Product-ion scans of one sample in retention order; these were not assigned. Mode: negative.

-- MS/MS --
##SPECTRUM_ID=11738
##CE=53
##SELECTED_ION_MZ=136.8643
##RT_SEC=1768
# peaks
50.5456: 368
59.6545: 436
93.0355: 999
111.8748: 467
121.7923: 536
136.8643: 629

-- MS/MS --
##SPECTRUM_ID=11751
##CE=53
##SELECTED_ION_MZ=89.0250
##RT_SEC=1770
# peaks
71.0140: 37
87.0093: 21
89.0251: 999

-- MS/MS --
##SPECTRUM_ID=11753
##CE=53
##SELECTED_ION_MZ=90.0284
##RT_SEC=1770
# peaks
54.2946: 235
56.7437: 216
57.0928: 220
62.7455: 218
81.5907: 243
90.0286: 999

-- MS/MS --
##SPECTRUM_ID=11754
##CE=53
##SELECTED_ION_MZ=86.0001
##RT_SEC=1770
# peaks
64.5580: 259
70.3119: 240
83.1722: 243
86.0001: 999

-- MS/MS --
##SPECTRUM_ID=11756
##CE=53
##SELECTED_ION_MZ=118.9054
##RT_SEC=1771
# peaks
50.0929: 788
57.1451: 812
58.0015: 830
58.0745: 817
58.0950: 940
68.2747: 882
76.3253: 999

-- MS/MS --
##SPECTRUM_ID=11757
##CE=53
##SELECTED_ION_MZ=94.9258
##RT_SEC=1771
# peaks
52.9771: 456
58.0016: 554
64.0791: 559
94.9259: 999

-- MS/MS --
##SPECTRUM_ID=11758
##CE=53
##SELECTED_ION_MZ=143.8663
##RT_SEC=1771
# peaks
52.0074: 792
57.5998: 729
60.5140: 724
60.9856: 744
76.3098: 906
81.0978: 926
83.6324: 798
106.5205: 873
116.5229: 847
139.5122: 999

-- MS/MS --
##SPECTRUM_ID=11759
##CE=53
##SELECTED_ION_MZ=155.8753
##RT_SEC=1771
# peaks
57.9756: 999
58.6940: 505
65.3814: 528
67.1456: 459
69.0661: 554
75.4243: 527
81.5068: 592
104.2286: 566
132.4970: 633

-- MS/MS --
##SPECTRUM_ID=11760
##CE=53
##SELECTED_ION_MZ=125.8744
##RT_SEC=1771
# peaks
59.3747: 999
69.7522: 756
105.8060: 938
110.2944: 921

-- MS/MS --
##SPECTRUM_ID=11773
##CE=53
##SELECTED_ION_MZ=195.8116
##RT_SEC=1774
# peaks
141.8897: 134
160.8434: 999
166.0746: 130
195.8118: 228

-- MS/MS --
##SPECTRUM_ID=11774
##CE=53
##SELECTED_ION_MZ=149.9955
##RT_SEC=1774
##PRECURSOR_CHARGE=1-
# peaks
73.9486: 444
76.9256: 393
106.0058: 575
149.9957: 999

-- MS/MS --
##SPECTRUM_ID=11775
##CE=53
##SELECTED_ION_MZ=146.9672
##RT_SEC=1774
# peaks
51.1862: 25
61.9883: 999
65.6267: 34
85.1402: 31
97.3510: 28
100.8464: 31
107.9404: 29
113.4607: 34
145.0309: 31

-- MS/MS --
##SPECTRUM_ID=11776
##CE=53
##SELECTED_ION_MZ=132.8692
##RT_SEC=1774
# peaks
70.6959: 226
110.3389: 253
132.8695: 999

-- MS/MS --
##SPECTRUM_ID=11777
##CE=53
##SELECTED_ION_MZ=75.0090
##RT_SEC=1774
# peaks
67.4072: 281
75.0092: 999

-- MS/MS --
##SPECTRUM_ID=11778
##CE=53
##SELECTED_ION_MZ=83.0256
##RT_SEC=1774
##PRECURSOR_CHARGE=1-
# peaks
71.0367: 324
83.0256: 999

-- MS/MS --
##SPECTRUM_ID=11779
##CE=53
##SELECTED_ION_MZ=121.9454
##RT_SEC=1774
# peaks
52.0975: 129
53.3559: 113
58.5896: 131
61.9883: 999
65.0719: 127
65.9394: 135
67.6329: 137
69.2702: 137
79.7412: 131
108.7705: 152

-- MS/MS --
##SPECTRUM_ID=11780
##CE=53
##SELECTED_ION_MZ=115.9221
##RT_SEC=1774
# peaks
56.4645: 798
60.9507: 964
72.9914: 906
73.8848: 999
80.5516: 920
96.2194: 874

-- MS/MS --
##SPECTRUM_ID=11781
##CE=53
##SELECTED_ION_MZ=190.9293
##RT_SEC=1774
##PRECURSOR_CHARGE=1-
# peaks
60.8045: 782
81.8222: 802
83.7261: 711
120.6909: 999
128.9350: 855

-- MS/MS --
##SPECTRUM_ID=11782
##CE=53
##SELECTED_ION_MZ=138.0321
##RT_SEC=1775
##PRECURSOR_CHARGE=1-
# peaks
50.8513: 681
63.1711: 738
67.1557: 731
91.4641: 895
92.7472: 999
97.7731: 803
112.1592: 761

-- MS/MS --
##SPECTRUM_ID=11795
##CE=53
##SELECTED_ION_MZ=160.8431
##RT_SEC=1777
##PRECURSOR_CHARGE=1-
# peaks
58.3602: 64
66.4388: 65
67.3681: 68
74.3827: 77
91.9736: 81
160.8433: 999

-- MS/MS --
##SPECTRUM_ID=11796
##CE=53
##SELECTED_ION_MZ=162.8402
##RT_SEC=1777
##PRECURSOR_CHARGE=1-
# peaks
56.3657: 86
66.2488: 91
66.2903: 99
73.7653: 94
125.5848: 99
139.6248: 126
162.8403: 999

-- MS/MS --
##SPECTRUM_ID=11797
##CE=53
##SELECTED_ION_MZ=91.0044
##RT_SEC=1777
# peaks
53.0208: 766
53.6780: 858
59.5005: 999
63.2293: 960
71.5945: 862

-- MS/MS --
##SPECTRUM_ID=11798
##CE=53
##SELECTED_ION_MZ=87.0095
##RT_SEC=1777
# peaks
60.1288: 691
87.0094: 999

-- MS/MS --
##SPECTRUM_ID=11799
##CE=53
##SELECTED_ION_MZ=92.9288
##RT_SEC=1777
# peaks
65.9984: 327
71.4014: 317
77.2694: 370
92.9291: 999

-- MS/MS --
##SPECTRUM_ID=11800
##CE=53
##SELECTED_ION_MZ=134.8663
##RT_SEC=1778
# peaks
57.2420: 278
58.2630: 243
58.3046: 306
63.2755: 267
91.2451: 325
96.4463: 310
134.8668: 999

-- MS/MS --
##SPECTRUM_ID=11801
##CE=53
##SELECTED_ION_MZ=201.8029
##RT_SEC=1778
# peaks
62.8380: 678
80.1391: 792
92.2200: 718
100.9534: 823
105.3246: 999
140.5377: 828
164.8378: 976

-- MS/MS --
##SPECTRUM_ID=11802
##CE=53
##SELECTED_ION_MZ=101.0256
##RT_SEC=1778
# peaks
58.2921: 746
70.8383: 849
81.4972: 834
91.9765: 999

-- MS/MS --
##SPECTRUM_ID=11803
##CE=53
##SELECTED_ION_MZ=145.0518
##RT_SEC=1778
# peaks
85.5075: 863
90.2997: 999
91.6860: 987
107.8785: 991

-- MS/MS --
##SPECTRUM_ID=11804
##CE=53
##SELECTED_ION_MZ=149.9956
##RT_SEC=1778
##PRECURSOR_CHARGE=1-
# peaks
57.3909: 777
59.8247: 776
63.6417: 746
63.7546: 790
69.9204: 779
70.4811: 707
91.9753: 999

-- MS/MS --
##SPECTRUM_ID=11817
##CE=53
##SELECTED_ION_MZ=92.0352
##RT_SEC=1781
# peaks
69.6563: 174
70.5889: 158
70.8976: 170
72.4264: 172
90.0783: 175
92.0352: 999

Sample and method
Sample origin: Rattus norvegicus
MS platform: Thermo Q Exactive Orbitrap
Study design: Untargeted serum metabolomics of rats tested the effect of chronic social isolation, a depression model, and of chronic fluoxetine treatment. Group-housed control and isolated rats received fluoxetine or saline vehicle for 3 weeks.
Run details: treatment: vehicle (saline); health: chronic social isolation (depression model); time: 3 weeks treatment; material: serum; chromatography: HILIC; SeQuant ZIC-HILIC (150 x 2.1mm,5um)
Study: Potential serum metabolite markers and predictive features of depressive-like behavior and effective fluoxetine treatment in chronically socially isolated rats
